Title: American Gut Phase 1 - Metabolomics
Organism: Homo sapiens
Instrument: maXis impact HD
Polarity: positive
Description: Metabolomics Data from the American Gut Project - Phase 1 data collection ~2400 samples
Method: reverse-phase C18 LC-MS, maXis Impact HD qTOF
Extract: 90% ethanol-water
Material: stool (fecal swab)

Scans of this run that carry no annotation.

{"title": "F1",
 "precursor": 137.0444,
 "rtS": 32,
 "peakList": [[79.0536, 103], [100.0281, 71], [104.0310, 48], [113.0380, 139], [114.0247, 59], [118.9171, 44], [118.9435, 55], [121.0619, 34], [128.9882, 52], [137.0475, 999]]}

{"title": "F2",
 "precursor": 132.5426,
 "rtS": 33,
 "peakList": [[76.0725, 50], [86.0969, 999], [104.0096, 65], [113.9647, 57], [114.0911, 144]]}

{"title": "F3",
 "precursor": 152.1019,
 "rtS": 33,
 "peakList": [[87.9099, 56], [89.0597, 999], [90.0662, 180], [133.0856, 135], [134.9419, 69], [134.9882, 64], [140.0020, 75], [147.0297, 62], [152.1031, 118]]}

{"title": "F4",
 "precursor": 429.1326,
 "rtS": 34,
 "peakList": [[119.0849, 78], [137.0446, 76], [139.0794, 92], [140.0634, 70], [149.0109, 98], [163.0980, 92], [173.0766, 87], [190.0844, 84], [194.0935, 115], [195.0561, 67], [198.0624, 62], [212.0767, 70], [215.0986, 81], [225.1104, 78], [226.0688, 999], [227.0710, 67], [229.9839, 59], [245.0361, 115], [250.1441, 67], [289.0832, 87], [359.1419, 70], [362.0745, 87], [370.1245, 64], [385.0560, 104], [401.0323, 134], [411.1110, 64], [424.9236, 129], [427.2036, 76]]}

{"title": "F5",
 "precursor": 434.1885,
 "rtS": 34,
 "peakList": [[112.0743, 55], [125.0758, 62], [127.0915, 57], [142.1062, 57], [159.0588, 57], [167.0415, 72], [169.0946, 83], [178.1411, 53], [180.0171, 47], [183.1092, 45], [191.0294, 58], [193.0681, 49], [226.1051, 74], [237.0191, 49], [257.2054, 51], [271.1378, 53], [272.0334, 51], [289.1722, 45], [319.9966, 74], [323.1519, 51], [324.1681, 58], [333.8991, 45], [334.1218, 51], [360.0868, 53], [372.0232, 62], [392.1715, 60], [400.0728, 66], [434.1906, 999]]}

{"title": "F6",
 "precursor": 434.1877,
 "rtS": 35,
 "peakList": [[127.0883, 62], [142.0892, 51], [159.0627, 59], [169.0771, 41], [169.0997, 62], [173.0771, 59], [173.9869, 42], [183.1158, 59], [194.0431, 45], [201.0703, 114], [202.0807, 37], [204.0959, 48], [205.1136, 37], [229.1523, 62], [240.1726, 80], [255.1321, 51], [256.0602, 48], [257.1952, 82], [289.1723, 49], [306.1351, 41], [334.0796, 66], [352.1683, 41], [357.2272, 39], [360.1360, 48], [361.1557, 66], [418.1669, 39], [432.2484, 63], [434.1905, 999]]}

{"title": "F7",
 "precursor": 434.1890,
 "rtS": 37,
 "peakList": [[111.0427, 25], [127.0855, 44], [129.0992, 28], [159.0612, 28], [169.0985, 68], [173.1094, 28], [181.1608, 25], [184.1377, 34], [201.0760, 49], [203.0660, 29], [204.9860, 26], [209.0359, 23], [216.1074, 30], [225.0428, 26], [225.0571, 34], [228.0271, 26], [257.1935, 29], [259.1125, 32], [266.1057, 31], [267.1775, 26], [292.0936, 23], [311.2424, 27], [316.1507, 32], [323.1610, 34], [359.0520, 24], [416.1807, 29], [417.1449, 25], [434.1901, 999]]}

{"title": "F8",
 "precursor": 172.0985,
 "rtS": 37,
 "peakList": [[84.9600, 918], [109.9577, 632], [114.0887, 612], [122.0213, 449], [129.1029, 469], [137.9696, 530], [148.9828, 591], [149.0440, 632], [149.9346, 428], [150.0132, 999], [156.1378, 673]]}

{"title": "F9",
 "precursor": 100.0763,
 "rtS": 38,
 "peakList": [[82.0648, 41], [100.0761, 999]]}

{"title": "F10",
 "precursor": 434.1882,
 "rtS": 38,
 "peakList": [[127.0863, 59], [130.0543, 42], [139.1257, 43], [144.0129, 35], [169.0978, 117], [177.9758, 57], [201.0685, 65], [208.0888, 35], [208.9544, 34], [240.1728, 42], [249.0611, 36], [254.1318, 32], [262.1360, 48], [266.0948, 61], [267.1041, 56], [267.1812, 84], [274.1570, 56], [283.0879, 34], [284.1891, 31], [292.1924, 38], [307.1481, 42], [323.1633, 136], [324.1619, 61], [336.1126, 32], [345.0922, 41], [380.1216, 39], [416.1767, 59], [434.1868, 999]]}

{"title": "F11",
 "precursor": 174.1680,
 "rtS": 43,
 "peakList": [[84.9588, 330], [86.0938, 307], [99.0467, 207], [103.1240, 369], [108.9418, 376], [113.1087, 192], [113.9851, 169], [114.0892, 430], [119.9500, 184], [131.1055, 184], [132.0048, 238], [132.1253, 200], [140.0495, 392], [145.8560, 315], [154.9548, 146], [155.0047, 300], [156.1369, 999], [157.1124, 269], [164.0911, 300], [174.1642, 876]]}

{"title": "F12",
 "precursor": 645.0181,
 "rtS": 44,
 "peakList": [[205.1969, 682], [209.1262, 561], [262.1938, 999], [269.1724, 609], [307.2231, 634], [307.9552, 634], [316.1642, 561], [342.0170, 634], [357.0431, 634], [358.9351, 780], [362.0945, 707], [388.0255, 536], [388.9415, 975], [398.1118, 463], [414.8370, 634], [420.9980, 902], [447.5339, 756], [448.5041, 804], [465.5452, 804], [489.0455, 682], [493.9606, 536], [497.0644, 512], [542.5604, 658], [583.4836, 634], [605.8380, 585], [622.0199, 414], [643.2159, 390]]}

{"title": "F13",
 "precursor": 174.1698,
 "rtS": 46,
 "peakList": [[86.0982, 925], [88.9507, 78], [103.1242, 118], [114.0926, 182], [126.0225, 70], [132.0054, 99], [134.0047, 64], [143.9755, 67], [149.9697, 51], [150.0141, 273], [150.1379, 43], [155.0036, 46], [155.0704, 54], [156.1391, 999], [157.0520, 115], [158.0498, 80], [168.0986, 48], [170.9836, 62], [174.1683, 565]]}

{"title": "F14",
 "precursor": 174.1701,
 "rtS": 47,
 "peakList": [[82.0672, 74], [86.0983, 780], [88.0707, 98], [96.0522, 78], [100.0704, 86], [118.9387, 121], [132.0016, 176], [145.0653, 102], [149.9382, 161], [150.0168, 384], [154.8213, 149], [155.9704, 188], [156.1402, 999], [157.0333, 98], [157.0518, 98], [157.1455, 94], [158.0415, 71], [158.1460, 141], [162.0035, 137], [163.9573, 102], [172.0278, 78], [174.1668, 819]]}

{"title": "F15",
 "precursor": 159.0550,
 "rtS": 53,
 "peakList": [[97.9675, 26], [100.0769, 999], [106.9932, 70], [116.0741, 29], [118.0884, 51], [128.9506, 30], [131.9705, 52], [140.0437, 27], [141.9556, 48], [142.0883, 61], [146.9635, 100], [153.9541, 22]]}

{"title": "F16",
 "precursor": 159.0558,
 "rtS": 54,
 "peakList": [[77.0032, 28], [86.0622, 28], [97.9708, 119], [100.0773, 999], [106.9874, 30], [113.0581, 37], [113.9653, 50], [114.9703, 23], [116.9777, 26], [117.9313, 34], [117.9594, 36], [128.0058, 33], [128.9527, 24], [131.0854, 26], [141.0181, 42], [141.9572, 21], [142.0849, 22], [146.0118, 58], [159.0521, 30]]}

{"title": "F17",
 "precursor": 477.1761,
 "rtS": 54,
 "peakList": [[83.0845, 103], [127.9992, 162], [136.9718, 65], [164.0217, 143], [176.0285, 81], [198.0909, 84], [217.1251, 168], [219.0645, 65], [220.0069, 68], [261.8973, 109], [276.0731, 921], [277.0794, 184], [294.0867, 128], [301.0150, 84], [301.9904, 121], [319.2860, 75], [344.0199, 87], [346.9571, 84], [347.1126, 177], [368.1297, 87], [378.0371, 81], [393.9120, 81], [403.0564, 84], [454.1378, 87], [459.1612, 75], [466.4142, 103], [475.1181, 93], [477.1764, 999]]}

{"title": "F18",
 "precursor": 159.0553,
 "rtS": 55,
 "peakList": [[97.9669, 98], [100.0777, 999], [106.9934, 304], [118.0819, 127], [122.1050, 162], [128.9516, 382], [141.9579, 118], [142.0891, 421], [142.9875, 88], [143.0354, 162], [145.9418, 113], [146.0102, 137], [148.0471, 323], [152.9985, 93], [153.9592, 309], [157.0527, 455], [159.0582, 162]]}

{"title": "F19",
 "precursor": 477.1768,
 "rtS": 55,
 "peakList": [[86.0959, 90], [128.0046, 134], [174.0097, 114], [177.8252, 92], [196.0396, 92], [201.9999, 76], [217.1093, 168], [218.0825, 72], [221.1095, 69], [253.0476, 60], [258.0607, 172], [261.1176, 60], [276.0757, 477], [277.0817, 92], [294.0844, 159], [295.0836, 92], [314.7608, 90], [336.0845, 69], [347.6511, 69], [348.1559, 78], [377.0215, 85], [378.0514, 67], [442.1520, 83], [456.0156, 76], [456.1360, 78], [459.1651, 76], [459.8879, 65], [477.1732, 999]]}

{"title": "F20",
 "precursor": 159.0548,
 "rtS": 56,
 "peakList": [[77.0080, 300], [86.0625, 250], [90.9508, 216], [97.9549, 158], [97.9727, 225], [100.0771, 999], [101.9633, 241], [104.0564, 275], [106.9899, 932], [116.0710, 475], [117.9360, 200], [117.9588, 341], [118.0765, 191], [125.0016, 408], [128.0377, 241], [128.9510, 358], [129.9553, 241], [136.9743, 208], [141.0876, 233], [141.9554, 191], [142.9586, 216], [143.0947, 291], [146.0119, 166], [147.0329, 166], [148.0513, 383], [153.9562, 225], [157.0549, 216], [159.0522, 308]]}

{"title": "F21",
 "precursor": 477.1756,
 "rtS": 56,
 "peakList": [[124.0723, 60], [128.0042, 78], [146.0144, 131], [155.9968, 70], [162.9969, 60], [178.1049, 101], [200.0633, 88], [210.0446, 83], [211.0474, 60], [212.9992, 63], [218.0783, 73], [222.0616, 60], [236.0896, 88], [257.0788, 108], [258.0689, 242], [276.0227, 98], [276.0742, 483], [277.0776, 75], [287.1223, 75], [294.0805, 219], [335.8369, 83], [340.2030, 75], [348.0768, 81], [359.0653, 63], [393.1425, 75], [460.1564, 65], [461.0984, 63], [477.1758, 999]]}

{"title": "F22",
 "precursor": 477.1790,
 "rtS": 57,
 "peakList": [[129.0262, 88], [130.0185, 54], [146.0127, 77], [149.8512, 50], [150.0325, 50], [200.0606, 64], [217.1088, 179], [218.0704, 70], [219.1720, 50], [220.1113, 72], [222.0590, 41], [236.0770, 81], [258.0654, 102], [263.0211, 64], [263.9355, 66], [276.0741, 439], [278.0842, 43], [279.0387, 47], [292.0480, 55], [294.0876, 150], [325.9011, 45], [397.0713, 50], [411.1460, 100], [427.6599, 54], [429.1419, 50], [459.1362, 43], [460.9402, 54], [477.1728, 999]]}

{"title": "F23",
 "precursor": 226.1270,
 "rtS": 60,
 "peakList": [[77.0536, 41], [84.0455, 57], [87.0484, 55], [89.0598, 61], [90.0556, 35], [103.0768, 61], [107.0716, 86], [113.0580, 45], [134.0690, 65], [134.0989, 45], [135.9470, 51], [146.0656, 145], [155.9726, 39], [156.0386, 63], [162.0634, 59], [163.0971, 245], [165.0665, 69], [167.0677, 33], [167.1271, 57], [180.9974, 59], [181.9505, 51], [187.0318, 51], [189.0402, 63], [190.0446, 98], [191.0943, 49], [207.0515, 41], [209.1032, 999], [211.1038, 51]]}

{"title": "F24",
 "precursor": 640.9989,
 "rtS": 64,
 "peakList": [[191.9579, 571], [244.0900, 428], [299.1035, 452], [311.9502, 928], [357.0374, 833], [363.9947, 476], [400.9749, 666], [417.8892, 452], [419.9622, 666], [438.0143, 690], [446.1804, 428], [447.8859, 619], [451.9274, 999], [453.0486, 476], [458.1213, 666], [468.7857, 547], [484.0385, 571], [484.1071, 690], [488.6924, 571], [501.1084, 571], [519.9417, 523], [554.5201, 666], [565.3040, 690], [567.5135, 833], [602.0063, 571], [604.0123, 595], [633.1083, 642], [635.0875, 666]]}

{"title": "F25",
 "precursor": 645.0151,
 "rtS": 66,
 "peakList": [[166.9983, 209], [230.0439, 297], [270.9594, 406], [316.0676, 231], [339.2141, 198], [363.9244, 274], [395.0118, 253], [420.5102, 176], [428.8630, 274], [445.1740, 242], [466.4921, 286], [522.8898, 198], [532.6743, 198], [551.2217, 176], [592.4639, 571], [642.0125, 329], [642.4858, 253], [645.0117, 999]]}

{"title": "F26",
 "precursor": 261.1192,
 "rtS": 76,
 "peakList": [[123.0414, 999], [126.0664, 970], [136.9489, 571], [141.0891, 913], [143.1831, 656], [169.0168, 599], [190.9920, 599], [200.9957, 999], [223.2101, 656], [231.0278, 685], [244.1161, 599], [252.8908, 685]]}

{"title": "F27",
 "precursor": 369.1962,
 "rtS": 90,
 "peakList": [[140.0684, 93], [162.0565, 96], [195.1405, 76], [196.0945, 999], [197.0993, 76], [199.0699, 110], [218.0723, 76], [237.0405, 93], [254.0413, 96], [279.8487, 86], [281.1247, 80], [290.8434, 73], [295.1040, 70], [317.0299, 110], [318.0003, 86], [325.1186, 100], [328.9890, 103], [330.1833, 80], [333.0036, 113], [338.1223, 133], [344.1519, 106], [348.9967, 123], [349.1497, 83], [353.0327, 96], [353.1303, 83], [359.2492, 169], [363.2325, 106], [367.0991, 93]]}

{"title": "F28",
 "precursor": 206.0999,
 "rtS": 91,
 "peakList": [[117.0571, 21], [118.0661, 113], [132.1119, 28], [143.0769, 71], [144.0790, 141], [145.0846, 26], [146.0607, 491], [147.0648, 31], [159.0910, 90], [170.0549, 35], [188.0715, 999], [189.0769, 65], [206.0981, 29]]}

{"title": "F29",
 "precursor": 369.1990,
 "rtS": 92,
 "peakList": [[107.0861, 67], [133.0845, 85], [184.0117, 67], [191.0790, 45], [192.1034, 45], [193.0401, 80], [196.0954, 999], [197.0925, 105], [209.9771, 75], [218.0717, 42], [220.9904, 67], [228.9120, 60], [239.1291, 57], [244.8454, 50], [255.1185, 70], [261.1159, 40], [272.0919, 45], [276.9434, 62], [285.7801, 57], [287.2229, 60], [293.1908, 87], [321.2038, 62], [329.1697, 107], [331.2241, 62], [332.9368, 52], [341.1972, 57], [359.9310, 82], [367.1082, 40]]}

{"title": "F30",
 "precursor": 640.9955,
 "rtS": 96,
 "peakList": [[192.9095, 377], [216.0365, 555], [299.8345, 400], [301.2253, 488], [310.2483, 666], [327.3503, 444], [394.9746, 422], [398.9473, 533], [426.9117, 444], [451.1745, 511], [456.0054, 621], [464.8653, 422], [474.0087, 999], [475.1577, 555], [480.9509, 799], [483.7832, 533], [494.4173, 577], [507.0890, 466], [524.1451, 733], [529.0475, 644], [532.5074, 444], [549.5016, 932], [602.0225, 710], [623.2086, 422]]}
